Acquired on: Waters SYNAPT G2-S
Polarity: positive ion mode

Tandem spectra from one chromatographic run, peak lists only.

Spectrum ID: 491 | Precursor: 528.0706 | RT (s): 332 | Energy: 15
Ion m/z | Abundance
:--- | :---
140.069 | 585
246.033 | 515
279.214 | 726
280.214 | 515
285.217 | 525
297.225 | 796
307.082 | 561
337.143 | 596
354.054 | 999
425.076 | 484

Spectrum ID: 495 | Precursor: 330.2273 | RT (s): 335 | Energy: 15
Ion m/z | Abundance
:--- | :---
123.118 | 634
133.103 | 999
151.111 | 749
155.072 | 672
160.087 | 672
194.029 | 941
201.093 | 672
205.154 | 653
211.873 | 653
217.085 | 960

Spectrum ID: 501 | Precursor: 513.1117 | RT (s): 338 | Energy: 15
Ion m/z | Abundance
:--- | :---
277.106 | 617
291.129 | 617
299.088 | 617
322.209 | 573
338.161 | 691
338.192 | 695
338.200 | 775
360.964 | 999
368.778 | 529
471.517 | 838

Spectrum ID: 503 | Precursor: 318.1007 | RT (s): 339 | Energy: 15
Ion m/z | Abundance
:--- | :---
115.056 | 644
129.068 | 774
141.070 | 758
159.120 | 612
195.093 | 709
213.872 | 693
218.025 | 564
222.053 | 628
247.048 | 628
259.933 | 999

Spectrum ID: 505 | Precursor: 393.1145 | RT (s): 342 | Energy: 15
Ion m/z | Abundance
:--- | :---
153.042 | 701
189.007 | 789
217.082 | 894
217.121 | 771
299.082 | 999
322.154 | 859
359.194 | 929
377.843 | 683
378.004 | 946
385.333 | 894

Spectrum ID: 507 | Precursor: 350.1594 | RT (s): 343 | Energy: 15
Ion m/z | Abundance
:--- | :---
125.024 | 999
129.071 | 165
144.056 | 159
148.920 | 170
161.061 | 343
180.023 | 202
207.067 | 388
249.040 | 170
250.059 | 468
326.237 | 186

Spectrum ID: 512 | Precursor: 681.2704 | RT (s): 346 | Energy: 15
Ion m/z | Abundance
:--- | :---
119.011 | 62
203.051 | 39
361.073 | 999
362.077 | 137
681.270 | 535

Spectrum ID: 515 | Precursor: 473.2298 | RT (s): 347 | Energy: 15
Ion m/z | Abundance
:--- | :---
139.108 | 358
166.086 | 837
180.102 | 407
245.162 | 259
297.109 | 336
298.118 | 358
298.142 | 999
298.148 | 343
455.187 | 253
473.231 | 275

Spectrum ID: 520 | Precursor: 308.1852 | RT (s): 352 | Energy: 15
Ion m/z | Abundance
:--- | :---
152.022 | 170
180.049 | 244
192.870 | 488
198.059 | 191
205.106 | 191
207.878 | 173
209.873 | 999
227.884 | 258
234.050 | 170
250.899 | 360

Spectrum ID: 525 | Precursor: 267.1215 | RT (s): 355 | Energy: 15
Ion m/z | Abundance
:--- | :---
121.104 | 754
145.100 | 932
156.891 | 999
160.937 | 688
176.118 | 599
195.067 | 866
204.038 | 932
208.955 | 977
225.053 | 599
243.209 | 621

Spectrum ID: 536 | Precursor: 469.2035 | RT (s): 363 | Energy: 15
Ion m/z | Abundance
:--- | :---
137.095 | 60
166.087 | 121
178.085 | 80
272.147 | 64
285.160 | 130
293.174 | 129
295.188 | 59
303.173 | 65
345.179 | 999
346.184 | 196

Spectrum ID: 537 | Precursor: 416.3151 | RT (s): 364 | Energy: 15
Ion m/z | Abundance
:--- | :---
145.065 | 277
170.063 | 277
224.146 | 335
268.015 | 309
308.160 | 225
375.177 | 232
377.054 | 283
382.979 | 585
416.311 | 347
416.318 | 999

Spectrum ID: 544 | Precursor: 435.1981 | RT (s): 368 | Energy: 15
Ion m/z | Abundance
:--- | :---
149.110 | 699
216.076 | 653
217.030 | 465
217.056 | 425
259.130 | 860
260.149 | 415
298.083 | 480
344.096 | 415
359.112 | 999
435.202 | 425

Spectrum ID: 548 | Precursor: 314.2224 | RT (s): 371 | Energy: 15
Ion m/z | Abundance
:--- | :---
119.086 | 663
133.101 | 984
145.104 | 655
156.090 | 726
157.103 | 754
159.116 | 726
165.070 | 999
183.090 | 976
183.115 | 749
253.195 | 742

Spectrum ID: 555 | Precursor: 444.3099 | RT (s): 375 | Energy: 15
Ion m/z | Abundance
:--- | :---
121.107 | 258
183.119 | 437
185.131 | 183
197.095 | 233
197.133 | 328
242.075 | 200
245.155 | 244
265.156 | 296
325.176 | 240
444.308 | 999

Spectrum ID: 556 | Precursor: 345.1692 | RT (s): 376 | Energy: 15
Ion m/z | Abundance
:--- | :---
134.061 | 472
175.071 | 493
179.089 | 610
184.110 | 416
211.125 | 867
216.037 | 351
224.141 | 486
225.138 | 999
227.149 | 409
285.160 | 698

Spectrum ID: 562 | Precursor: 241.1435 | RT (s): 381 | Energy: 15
Ion m/z | Abundance
:--- | :---
129.069 | 999
141.071 | 954
143.085 | 696
147.078 | 755
157.067 | 898
159.082 | 880
172.087 | 999
174.103 | 818
186.107 | 800
187.113 | 939

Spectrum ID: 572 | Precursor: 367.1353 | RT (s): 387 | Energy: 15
Ion m/z | Abundance
:--- | :---
128.063 | 953
130.086 | 565
147.078 | 825
181.014 | 999
189.093 | 579
192.054 | 957
197.174 | 608
225.165 | 796
228.067 | 536
229.160 | 622

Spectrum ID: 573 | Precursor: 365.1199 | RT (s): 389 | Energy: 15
Ion m/z | Abundance
:--- | :---
168.027 | 506
181.053 | 443
201.162 | 493
210.182 | 493
219.036 | 455
224.119 | 468
255.100 | 544
269.117 | 847
288.164 | 999
291.160 | 556

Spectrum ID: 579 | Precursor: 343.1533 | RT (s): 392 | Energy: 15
Ion m/z | Abundance
:--- | :---
126.100 | 459
131.087 | 999
133.030 | 594
134.104 | 457
139.110 | 540
162.104 | 688
196.103 | 459
197.060 | 506
199.147 | 635
280.138 | 635

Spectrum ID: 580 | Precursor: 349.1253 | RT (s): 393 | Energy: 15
Ion m/z | Abundance
:--- | :---
107.085 | 830
121.103 | 597
144.032 | 999
146.105 | 675
149.097 | 882
157.103 | 830
168.093 | 597
197.133 | 908
249.073 | 597
331.187 | 636

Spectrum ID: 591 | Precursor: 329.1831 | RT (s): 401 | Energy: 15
Ion m/z | Abundance
:--- | :---
109.101 | 999
121.099 | 687
144.015 | 718
145.103 | 796
161.064 | 702
177.090 | 734
219.067 | 702
219.122 | 796
232.824 | 749
329.182 | 716

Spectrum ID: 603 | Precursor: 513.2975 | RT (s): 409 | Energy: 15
Ion m/z | Abundance
:--- | :---
189.160 | 410
255.106 | 392
261.113 | 508
263.131 | 508
268.094 | 999
295.135 | 526
331.731 | 464
331.893 | 464
338.108 | 633
492.884 | 508

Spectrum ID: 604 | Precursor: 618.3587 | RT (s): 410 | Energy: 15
Ion m/z | Abundance
:--- | :---
171.121 | 83
272.144 | 112
347.032 | 67
381.173 | 68
388.165 | 76
409.141 | 67
445.238 | 96
498.316 | 68
568.048 | 60
618.355 | 999

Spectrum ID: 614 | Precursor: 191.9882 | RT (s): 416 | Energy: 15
Ion m/z | Abundance
:--- | :---
110.999 | 612
112.998 | 84
122.886 | 68
127.055 | 75
139.840 | 999
151.052 | 138
162.064 | 63
162.091 | 66
164.822 | 66
166.073 | 87

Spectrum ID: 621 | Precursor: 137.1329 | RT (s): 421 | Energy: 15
Ion m/z | Abundance
:--- | :---
112.106 | 999

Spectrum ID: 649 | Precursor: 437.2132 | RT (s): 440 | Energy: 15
Ion m/z | Abundance
:--- | :---
105.073 | 632
135.115 | 597
199.021 | 846
261.181 | 999
285.084 | 815
375.411 | 792
381.765 | 689
383.966 | 804
432.131 | 586
437.213 | 597

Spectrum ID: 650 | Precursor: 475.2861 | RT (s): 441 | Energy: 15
Ion m/z | Abundance
:--- | :---
157.102 | 177
172.004 | 169
245.097 | 177
280.297 | 177
282.155 | 135
299.191 | 169
306.160 | 194
434.064 | 148
457.240 | 160
475.289 | 999

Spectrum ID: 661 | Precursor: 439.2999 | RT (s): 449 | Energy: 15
Ion m/z | Abundance
:--- | :---
105.071 | 121
159.075 | 161
183.870 | 117
217.030 | 158
217.793 | 718
227.058 | 104
231.209 | 111
294.207 | 134
381.314 | 131
439.301 | 999

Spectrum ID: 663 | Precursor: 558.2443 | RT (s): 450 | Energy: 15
Ion m/z | Abundance
:--- | :---
142.937 | 999
144.097 | 366
243.072 | 284
335.225 | 382
393.210 | 320
438.296 | 932
439.296 | 423
460.280 | 580
490.354 | 350
517.226 | 417
